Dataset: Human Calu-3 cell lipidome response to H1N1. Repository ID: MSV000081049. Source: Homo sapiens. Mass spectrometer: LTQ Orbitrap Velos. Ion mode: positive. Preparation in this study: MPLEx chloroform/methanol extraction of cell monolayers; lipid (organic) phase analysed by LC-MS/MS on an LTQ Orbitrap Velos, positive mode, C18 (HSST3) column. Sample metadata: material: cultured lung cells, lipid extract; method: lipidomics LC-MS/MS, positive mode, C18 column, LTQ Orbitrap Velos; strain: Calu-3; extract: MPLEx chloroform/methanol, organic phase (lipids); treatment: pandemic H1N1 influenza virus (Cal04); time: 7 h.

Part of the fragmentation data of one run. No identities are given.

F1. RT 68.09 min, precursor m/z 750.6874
picco 715.743: 1000
picco 733.752: 453
picco 451.403: 385
picco 339.289: 321
picco 184.042: 293
picco 364.262: 186
picco 390.310: 157
picco 732.686: 96
picco 750.698: 92
picco 184.991: 82
picco 387.376: 56

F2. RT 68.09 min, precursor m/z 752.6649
picco 479.402: 1000
picco 453.387: 751
picco 563.494: 732
picco 467.402: 598
picco 95.084: 451
picco 577.510: 365
picco 481.418: 344
picco 493.418: 344
picco 507.433: 322
picco 109.100: 310
picco 361.268: 245
picco 535.463: 231
picco 121.100: 199
picco 389.299: 197
picco 184.070: 193
picco 123.115: 190
picco 97.100: 185
picco 155.141: 171
picco 495.433: 149
picco 135.115: 140
picco 439.372: 137
picco 137.131: 130
picco 549.481: 129
picco 509.449: 124
picco 239.233: 120
picco 591.527: 117
picco 265.249: 115
picco 251.233: 106

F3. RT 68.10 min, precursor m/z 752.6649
picco 563.554: 1000
picco 479.435: 855
picco 453.422: 708
picco 467.422: 666
picco 577.594: 500
picco 481.447: 454
picco 735.692: 365
picco 392.288: 356
picco 493.475: 279
picco 507.414: 272
picco 535.527: 224
picco 495.473: 197
picco 549.557: 185
picco 591.559: 182
picco 439.492: 160
picco 509.502: 147
picco 364.260: 119
picco 465.439: 113
picco 734.659: 110
picco 361.351: 92
picco 521.567: 80
picco 717.837: 59
picco 389.326: 46

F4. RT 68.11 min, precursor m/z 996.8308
picco 184.070: 1000
picco 313.269: 353
picco 658.545: 321
picco 745.502: 263
picco 388.031: 200
picco 687.628: 198
picco 221.082: 192
picco 530.537: 156
picco 537.515: 144
picco 149.042: 137
picco 435.123: 135
picco 574.589: 129
picco 165.081: 129
picco 633.385: 124
picco 884.334: 118
picco 93.888: 118
picco 182.994: 115
picco 459.843: 114
picco 167.153: 114
picco 233.277: 113
picco 125.150: 112
picco 392.771: 111
picco 286.742: 110
picco 142.869: 104
picco 101.097: 104
picco 91.028: 97
picco 383.842: 94

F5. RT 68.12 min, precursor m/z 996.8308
picco 537.606: 1000
picco 555.659: 335
picco 979.038: 326
picco 535.580: 260
picco 936.728: 208
picco 313.385: 197
picco 563.638: 168
picco 425.309: 153
picco 961.865: 138
picco 979.934: 137
picco 978.157: 130
picco 553.694: 114
picco 737.637: 81
picco 937.714: 72
picco 630.610: 70
picco 909.718: 66
picco 960.883: 65
picco 605.646: 63
picco 221.184: 58
picco 907.911: 55
picco 370.122: 54
picco 295.063: 54
picco 371.118: 51
picco 369.169: 50
picco 938.708: 48
picco 339.341: 47
picco 502.396: 47
picco 311.309: 44

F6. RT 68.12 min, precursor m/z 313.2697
picco 313.269: 1000
picco 95.084: 673
picco 109.100: 387
picco 257.244: 238
picco 97.100: 204
picco 123.115: 165
picco 103.074: 106
picco 137.131: 67
picco 239.233: 66
picco 91.053: 46
picco 111.115: 43
picco 117.089: 41
picco 93.069: 36
picco 135.115: 36
picco 111.043: 31
picco 149.131: 28

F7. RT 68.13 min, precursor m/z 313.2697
picco 257.213: 1000
picco 239.155: 925
picco 313.268: 830
picco 109.023: 205
picco 123.120: 159
picco 295.234: 149
picco 137.099: 119
picco 205.031: 106
picco 81.083: 95
picco 221.250: 76
picco 151.066: 70
picco 139.138: 55
picco 85.120: 51
picco 201.106: 51
picco 253.122: 47
picco 267.203: 46
picco 183.084: 45
picco 296.260: 44

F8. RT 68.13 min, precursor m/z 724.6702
picco 361.269: 1000
picco 364.257: 421
picco 706.696: 270
picco 203.177: 206
picco 119.084: 200
picco 266.281: 199
picco 121.099: 196
picco 95.084: 173
picco 184.070: 166
picco 129.053: 136
picco 105.069: 121
picco 93.069: 118
picco 91.053: 116
picco 123.078: 91
picco 109.100: 89
picco 117.068: 87
picco 107.085: 69
picco 123.115: 69
picco 111.117: 68
picco 133.099: 67
picco 97.100: 65
picco 157.099: 64
picco 186.073: 60
picco 185.074: 58
picco 135.115: 58
picco 475.856: 56
picco 171.116: 53
picco 123.015: 53

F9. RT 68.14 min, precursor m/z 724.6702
picco 689.656: 1000
picco 364.258: 777
picco 425.401: 504
picco 706.722: 441
picco 707.638: 435
picco 339.244: 340
picco 361.296: 216
picco 666.586: 118
picco 681.422: 56
picco 451.476: 55
picco 313.259: 52
picco 682.579: 43
picco 627.647: 40

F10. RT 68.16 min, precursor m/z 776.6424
picco 184.018: 1000
picco 758.593: 326
picco 539.445: 68
picco 730.761: 52
picco 534.532: 48
picco 561.653: 46
picco 673.338: 42

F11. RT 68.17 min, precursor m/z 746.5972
picco 184.001: 1000
picco 185.060: 195
picco 728.341: 108
picco 704.474: 78
picco 615.504: 45

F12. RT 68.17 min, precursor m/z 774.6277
picco 184.103: 1000
picco 756.787: 639
picco 758.570: 218
picco 352.314: 206
picco 654.482: 189
picco 748.000: 182
picco 503.768: 174
picco 265.267: 161
picco 746.894: 159
picco 508.358: 148
picco 753.089: 130
picco 765.800: 129
picco 185.137: 127
picco 462.266: 124
picco 731.639: 96
picco 391.199: 90
picco 574.982: 83
picco 273.178: 81
picco 492.515: 80
picco 628.664: 78
picco 662.817: 72
picco 519.375: 70
picco 523.353: 63
picco 675.408: 54
picco 742.918: 43
picco 522.565: 42

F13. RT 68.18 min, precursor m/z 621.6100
picco 621.607: 1000
picco 95.084: 704
picco 109.100: 529
picco 97.100: 409
picco 239.233: 366
picco 297.275: 341
picco 99.116: 267
picco 111.115: 258
picco 123.115: 247
picco 113.130: 160
picco 137.130: 129
picco 257.245: 129
picco 221.223: 109
picco 151.146: 101
picco 125.130: 92
picco 127.146: 76
picco 217.193: 65
picco 141.161: 56
picco 167.025: 53
picco 480.451: 50
picco 401.395: 49
picco 206.874: 48
picco 418.238: 47
picco 304.006: 46
picco 250.303: 45
picco 153.915: 43
picco 188.050: 42
picco 94.098: 39

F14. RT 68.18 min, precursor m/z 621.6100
picco 239.245: 1000
picco 309.284: 712
picco 211.227: 633
picco 297.256: 619
picco 141.141: 563
picco 155.185: 508
picco 197.186: 383
picco 253.315: 364
picco 433.147: 240
picco 604.336: 175
picco 137.113: 173
picco 263.282: 164
picco 612.875: 160
picco 335.244: 156
picco 565.397: 119
picco 603.670: 90
picco 267.231: 80
picco 588.999: 77
picco 579.651: 77
picco 482.222: 76
picco 127.093: 73
picco 608.253: 70
picco 257.259: 67
picco 452.545: 58
picco 391.836: 57
picco 563.889: 54
picco 169.917: 54
picco 367.409: 50

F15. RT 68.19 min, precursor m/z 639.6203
picco 621.537: 1000
picco 283.282: 464
picco 312.220: 461
picco 622.621: 411
picco 311.312: 366
picco 583.273: 300
picco 284.341: 248
picco 313.213: 221
picco 581.353: 126
picco 609.561: 119
picco 357.200: 110
picco 580.435: 109
picco 383.180: 89
picco 630.705: 86
picco 225.059: 81
picco 452.267: 76
picco 369.351: 70
picco 465.431: 69
picco 490.266: 67
picco 593.516: 65
picco 579.351: 65
picco 594.630: 64
picco 558.339: 58
picco 437.155: 56
picco 545.416: 56
picco 587.612: 55
picco 527.606: 54
picco 281.256: 54

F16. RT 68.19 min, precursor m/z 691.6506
picco 691.643: 1000
picco 95.084: 494
picco 97.100: 419
picco 184.071: 323
picco 109.100: 298
picco 111.115: 236
picco 265.249: 181
picco 123.115: 169
picco 135.115: 143
picco 121.099: 141
picco 149.130: 127
picco 96.088: 96
picco 137.131: 89
picco 266.252: 82
picco 339.287: 82
picco 110.103: 78
picco 247.239: 77
picco 125.131: 71
picco 98.103: 67
picco 153.126: 48
picco 107.084: 47
picco 122.103: 46
picco 151.145: 43
picco 112.119: 37
picco 165.162: 36
picco 136.118: 36
picco 191.177: 32
picco 93.069: 30

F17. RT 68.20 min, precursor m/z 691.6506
picco 673.698: 1000
picco 339.286: 358
picco 265.228: 51

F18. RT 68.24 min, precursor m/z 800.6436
picco 782.730: 1000
picco 184.062: 439
picco 548.630: 432
picco 741.679: 412
picco 572.638: 301
picco 547.512: 198
picco 553.580: 187
picco 550.623: 183
picco 537.598: 170
picco 503.518: 157
picco 392.254: 138
picco 488.356: 133
picco 628.474: 127
picco 546.439: 125
picco 571.485: 123
picco 474.820: 118
picco 517.543: 110
picco 495.601: 109
picco 544.409: 108
picco 740.830: 101
picco 522.653: 98
picco 674.428: 91
picco 702.716: 88
picco 728.531: 81
picco 613.775: 81
picco 316.341: 78
picco 600.550: 78
picco 521.669: 76

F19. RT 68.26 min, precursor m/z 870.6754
picco 462.299: 1000
picco 746.737: 611
picco 461.172: 516
picco 463.272: 448
picco 184.019: 426
picco 851.965: 324
picco 488.241: 230
picco 558.448: 211
picco 460.252: 199
picco 811.629: 193
picco 724.643: 192
picco 542.278: 183
picco 632.423: 150
picco 551.444: 146
picco 828.987: 144
picco 614.437: 117
picco 265.133: 116
picco 543.331: 115
picco 852.581: 114
picco 850.887: 104
picco 574.483: 103
picco 567.508: 102
picco 768.140: 102
picco 832.965: 102
picco 572.380: 100
picco 492.369: 88
picco 531.420: 86
picco 378.426: 82

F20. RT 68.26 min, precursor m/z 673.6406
picco 97.100: 1000
picco 111.115: 521
picco 95.084: 328
picco 109.100: 238
picco 123.115: 133
picco 125.131: 128
picco 121.099: 121
picco 673.638: 117
picco 135.115: 113
picco 265.249: 72
picco 137.131: 65
picco 149.130: 54
picco 107.084: 47
picco 247.239: 47
picco 323.290: 43

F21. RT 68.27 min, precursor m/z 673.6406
picco 391.360: 1000
picco 373.353: 515
picco 655.631: 281
picco 417.378: 186
picco 307.270: 65
picco 656.579: 62
picco 323.289: 61
picco 261.178: 53
picco 289.346: 53
picco 219.108: 52
picco 265.239: 49
picco 247.233: 47
picco 179.149: 46
picco 321.268: 45
picco 233.132: 42

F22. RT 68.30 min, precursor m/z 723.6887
picco 184.070: 1000
picco 185.074: 411
picco 186.076: 245
picco 133.084: 117
picco 305.720: 67
picco 518.410: 66
picco 441.510: 63
picco 597.645: 62
picco 182.219: 61
picco 349.935: 59
picco 459.446: 55
picco 111.034: 55
picco 156.144: 55
picco 228.203: 54
picco 220.242: 53
picco 176.932: 52
picco 113.002: 52
picco 105.059: 51
picco 250.079: 50

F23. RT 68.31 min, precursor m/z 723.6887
picco 706.695: 1000
picco 364.258: 913
picco 705.914: 458
picco 361.303: 386
picco 681.523: 328
picco 707.620: 181
picco 600.567: 125
picco 625.564: 101
picco 666.704: 100
picco 626.651: 92
picco 664.452: 74
picco 688.614: 65
picco 599.474: 64
picco 564.450: 60
picco 702.521: 59
picco 665.511: 58
picco 663.562: 56
picco 425.438: 55
picco 693.905: 54
picco 591.231: 52
picco 627.643: 51
picco 667.671: 50
picco 583.770: 49
picco 708.898: 46
picco 679.316: 45
picco 419.436: 43
picco 467.165: 43
picco 619.922: 42

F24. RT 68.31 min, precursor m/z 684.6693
picco 359.024: 1000
picco 355.064: 859
picco 429.083: 851
picco 341.013: 644
picco 221.082: 593
picco 467.401: 317
picco 360.024: 301
picco 225.039: 285
picco 356.068: 245
picco 149.043: 233
picco 430.084: 221
picco 439.373: 184
picco 266.279: 163
picco 285.003: 144
picco 342.016: 130
picco 281.049: 116
picco 96.992: 116
picco 134.932: 108
picco 232.987: 107
picco 143.842: 105
picco 271.151: 101
picco 156.883: 100
picco 154.948: 98

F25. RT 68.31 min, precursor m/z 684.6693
picco 667.711: 1000
picco 429.138: 553
picco 649.790: 490
picco 666.748: 310
picco 430.083: 300
picco 355.166: 129
picco 467.509: 102
picco 341.067: 92
picco 411.415: 86
picco 495.445: 82
picco 439.491: 81
picco 624.663: 70
picco 625.634: 59
picco 569.968: 48
picco 356.094: 44
picco 676.927: 43

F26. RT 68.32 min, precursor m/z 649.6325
picco 97.100: 1000
picco 111.115: 521
picco 98.103: 348
picco 649.632: 276
picco 95.084: 260
picco 109.100: 201
picco 112.119: 193
picco 125.131: 129
picco 123.115: 104
picco 96.087: 86
picco 110.103: 70
picco 126.134: 60
picco 137.130: 57
picco 121.100: 54
picco 239.233: 49
picco 124.119: 45

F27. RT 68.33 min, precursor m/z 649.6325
picco 392.427: 1000
picco 393.439: 778
picco 374.397: 557
picco 373.454: 242
picco 298.327: 91
picco 631.885: 83
picco 248.243: 53
picco 293.318: 46
picco 276.258: 44
picco 149.157: 41

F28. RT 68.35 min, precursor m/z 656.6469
picco 639.645: 1000
picco 538.421: 542
picco 373.264: 477
picco 513.341: 461
picco 630.380: 380
picco 527.216: 346
picco 598.590: 338
picco 586.837: 273
picco 275.340: 260
picco 388.179: 253
picco 234.098: 246
picco 601.370: 246
picco 415.472: 205
picco 401.131: 178
picco 289.244: 173
picco 271.191: 164
picco 555.730: 153
picco 523.355: 144
picco 455.755: 143
picco 638.601: 129
picco 280.273: 127

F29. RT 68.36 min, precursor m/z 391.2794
picco 373.426: 1000
picco 265.098: 759
picco 359.148: 677
picco 294.354: 516
picco 333.375: 437
picco 233.280: 389
picco 165.193: 385
picco 355.282: 367
picco 169.211: 341
picco 307.316: 329
picco 293.366: 313
picco 317.330: 248
picco 149.078: 240
picco 279.101: 222
picco 181.113: 178
picco 195.140: 157
picco 275.272: 118

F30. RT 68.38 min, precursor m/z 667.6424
picco 311.290: 1000
picco 312.293: 879
picco 97.100: 282
picco 95.084: 194
picco 109.099: 168
picco 111.116: 153
picco 327.169: 119
picco 107.084: 96
picco 137.131: 73
picco 167.030: 70
picco 253.882: 66
picco 98.103: 63
picco 225.150: 57
picco 662.484: 56
picco 547.048: 56
picco 251.839: 55
picco 377.763: 53
picco 460.454: 52
picco 277.063: 51
picco 426.351: 51
picco 438.382: 51
picco 96.086: 50
picco 228.888: 50

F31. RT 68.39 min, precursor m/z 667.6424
picco 649.697: 1000
picco 650.690: 257
picco 314.322: 158
picco 311.361: 125
picco 312.354: 102
picco 313.375: 94
picco 611.277: 75
picco 383.398: 65
picco 609.037: 45

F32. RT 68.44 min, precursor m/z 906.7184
picco 184.016: 1000
picco 847.717: 372
picco 846.707: 151
picco 592.533: 79
picco 723.741: 67
picco 863.752: 57
picco 888.793: 55

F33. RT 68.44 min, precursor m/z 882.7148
picco 183.974: 1000
picco 823.677: 271
picco 185.028: 125
picco 839.708: 115
picco 838.596: 96
picco 822.723: 93
picco 864.924: 87
picco 824.879: 40

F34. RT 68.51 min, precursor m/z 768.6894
picco 709.558: 1000
picco 579.564: 436
picco 551.626: 341
picco 468.520: 338
picco 495.482: 322
picco 469.481: 283
picco 494.493: 218
picco 522.464: 197
picco 183.947: 190
picco 627.485: 188
picco 578.624: 182
picco 751.800: 181
picco 550.567: 157
picco 523.496: 118
picco 497.517: 102
picco 496.511: 102
picco 750.812: 78
picco 493.494: 75
picco 622.715: 68
picco 577.714: 50

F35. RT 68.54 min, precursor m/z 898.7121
picco 184.078: 1000
picco 619.583: 987
picco 489.298: 565
picco 839.612: 556
picco 621.656: 499
picco 520.420: 480
picco 490.366: 463
picco 880.077: 445
picco 880.909: 337
picco 569.745: 303
picco 618.498: 262
picco 492.308: 261
picco 617.610: 255
picco 570.596: 217
picco 599.579: 199
picco 645.639: 173
picco 613.592: 168
picco 838.407: 161
picco 881.806: 147
picco 593.572: 139
picco 574.368: 131
picco 836.036: 131
picco 648.559: 114
picco 642.624: 110
picco 841.217: 108
picco 853.958: 107
picco 464.451: 104
picco 852.807: 104

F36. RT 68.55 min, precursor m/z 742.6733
picco 184.071: 1000
picco 683.488: 402
picco 468.406: 206
picco 469.409: 198
picco 537.516: 158
picco 553.501: 122
picco 146.980: 108
picco 497.440: 90
picco 496.436: 72
picco 467.404: 70
picco 525.470: 64
picco 552.499: 59
picco 524.467: 48
picco 559.498: 40

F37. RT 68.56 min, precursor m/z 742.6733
picco 469.460: 1000
picco 468.468: 991
picco 553.564: 811
picco 525.554: 488
picco 683.597: 486
picco 552.595: 468
picco 497.486: 442
picco 496.520: 430
picco 524.530: 343
picco 467.471: 320
picco 551.533: 132
picco 601.604: 116
picco 495.501: 112
picco 684.593: 110
picco 724.689: 96
picco 440.462: 71
picco 441.391: 70
picco 523.555: 66
picco 723.714: 47
picco 184.022: 46
picco 682.694: 44

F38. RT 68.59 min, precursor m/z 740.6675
picco 681.597: 1000
picco 723.031: 471
picco 680.952: 411
picco 711.729: 340
picco 594.824: 243
picco 723.912: 234
picco 703.851: 184
picco 667.849: 165
picco 698.138: 141
picco 551.614: 135
picco 454.519: 130
picco 573.551: 112
picco 371.766: 95
picco 663.401: 94
picco 287.281: 88
picco 389.446: 81
picco 629.291: 81
picco 679.861: 79
picco 608.509: 77
picco 493.549: 55

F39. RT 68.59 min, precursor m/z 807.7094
picco 184.070: 1000
picco 146.980: 222
picco 625.505: 153
picco 603.524: 75
picco 185.074: 71
picco 186.075: 70

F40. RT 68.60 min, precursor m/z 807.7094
picco 749.671: 1000
picco 750.368: 250
picco 625.584: 223
picco 790.829: 206
picco 555.487: 188
picco 794.943: 169
picco 524.885: 139
picco 569.649: 127
picco 628.578: 119
picco 695.137: 112
picco 668.426: 111
picco 753.733: 96
picco 777.241: 95
picco 482.553: 84
picco 626.480: 82
picco 523.271: 81
picco 495.570: 79
picco 684.738: 79
picco 765.646: 75
picco 580.406: 74
picco 755.063: 69
picco 526.249: 68
picco 270.743: 65
picco 496.373: 60
picco 292.895: 58
picco 464.343: 53
picco 517.381: 52
picco 489.453: 49

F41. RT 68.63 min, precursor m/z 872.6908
picco 184.119: 1000
picco 854.069: 407
picco 595.672: 355
picco 463.204: 315
picco 615.606: 302
picco 591.423: 283
picco 567.424: 272
picco 735.860: 242
picco 855.083: 192
picco 618.998: 176
picco 841.277: 164
picco 209.217: 139
picco 801.373: 134
picco 492.448: 133
picco 748.737: 128
picco 690.067: 121
picco 588.332: 120
picco 550.419: 110
picco 489.403: 110
picco 556.886: 109
picco 565.584: 102
picco 723.760: 95
picco 600.755: 91
picco 520.460: 88
picco 594.549: 85
picco 812.866: 75
picco 749.587: 74
picco 616.460: 74

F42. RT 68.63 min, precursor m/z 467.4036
picco 95.084: 1000
picco 467.402: 894
picco 155.141: 490
picco 109.100: 426
picco 137.131: 287
picco 123.115: 216
picco 97.100: 157
picco 239.233: 116
picco 111.115: 55
picco 183.171: 47

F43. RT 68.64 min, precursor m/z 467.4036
picco 239.266: 1000
picco 155.120: 500
picco 458.791: 168
picco 449.459: 111
picco 211.204: 107
picco 450.513: 105
picco 109.147: 86
picco 267.240: 84
picco 125.093: 74
picco 407.348: 70
picco 258.272: 59
picco 151.200: 55
picco 137.129: 51
picco 111.116: 45

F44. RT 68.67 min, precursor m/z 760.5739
picco 184.043: 1000
picco 742.823: 48

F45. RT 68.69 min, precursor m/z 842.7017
picco 184.143: 1000
picco 718.778: 548
picco 824.995: 362
picco 823.879: 346
picco 604.586: 241
picco 324.298: 223
picco 759.635: 211
picco 783.754: 197
picco 495.068: 163
picco 719.617: 147
picco 799.768: 142
picco 544.522: 140
picco 530.523: 136
picco 426.324: 127
picco 473.252: 125
picco 756.766: 123
picco 573.561: 121
picco 588.031: 101
picco 815.591: 100
picco 309.271: 96
picco 825.839: 96
picco 534.522: 93
picco 783.098: 92
picco 462.130: 76
picco 602.749: 70
picco 516.668: 63
picco 574.478: 60
picco 807.020: 56

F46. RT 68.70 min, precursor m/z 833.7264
picco 184.071: 1000
picco 185.074: 291
picco 186.075: 267
picco 187.078: 57
picco 124.998: 45

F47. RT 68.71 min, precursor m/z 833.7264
picco 747.587: 1000
picco 183.957: 976
picco 775.637: 949
picco 816.848: 895
picco 817.750: 825
picco 474.574: 621
picco 635.433: 391
picco 535.577: 383
picco 776.748: 364
picco 649.642: 342
picco 185.042: 336
picco 550.478: 231
picco 579.295: 231
picco 537.421: 230
picco 791.635: 213
picco 589.628: 209
picco 361.388: 199
picco 551.609: 174
picco 187.080: 171
picco 748.412: 166
picco 774.533: 165
picco 563.497: 161
picco 355.173: 148
picco 492.282: 145
picco 547.662: 141
picco 571.527: 140
picco 578.285: 128
picco 490.474: 123

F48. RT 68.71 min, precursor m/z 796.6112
picco 184.071: 1000
picco 493.418: 274
picco 515.400: 268
picco 603.526: 134
picco 625.508: 129
picco 185.074: 119
picco 597.477: 101
picco 575.496: 101
picco 521.449: 99
picco 569.446: 95
picco 543.430: 83
picco 495.434: 82
picco 547.464: 77
picco 517.415: 65
picco 541.415: 63
picco 738.539: 60
picco 519.433: 55

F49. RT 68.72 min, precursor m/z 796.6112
picco 515.472: 1000
picco 625.585: 719
picco 597.604: 513
picco 569.472: 321
picco 543.442: 307
picco 517.440: 288
picco 541.431: 273
picco 738.702: 259
picco 184.020: 189
picco 493.557: 146
picco 571.517: 101
picco 603.731: 94
picco 779.848: 85
picco 626.651: 70
picco 575.535: 53
picco 495.450: 50
picco 516.496: 45
picco 487.492: 44
picco 547.587: 44
picco 737.935: 42
picco 544.496: 41

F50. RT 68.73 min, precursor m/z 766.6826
picco 493.419: 1000
picco 467.403: 992
picco 577.511: 801
picco 495.434: 402
picco 95.084: 309
picco 549.481: 281
picco 521.449: 238
picco 465.388: 191
picco 109.100: 186
picco 155.141: 185
picco 265.249: 141
picco 239.233: 122
picco 605.543: 121
picco 97.100: 112
picco 121.100: 110
picco 123.115: 107
picco 184.071: 98
picco 135.115: 91
picco 137.131: 87
picco 523.464: 83
picco 111.116: 60
picco 247.238: 56
picco 183.171: 49
picco 439.372: 49
picco 237.218: 47
picco 313.271: 46
picco 211.203: 43
picco 149.131: 43

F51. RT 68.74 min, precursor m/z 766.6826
picco 577.574: 1000
picco 467.468: 969
picco 493.505: 826
picco 495.485: 527
picco 549.528: 264
picco 521.528: 240
picco 605.582: 190
picco 465.471: 182
picco 749.719: 171
picco 523.491: 124
picco 439.457: 59
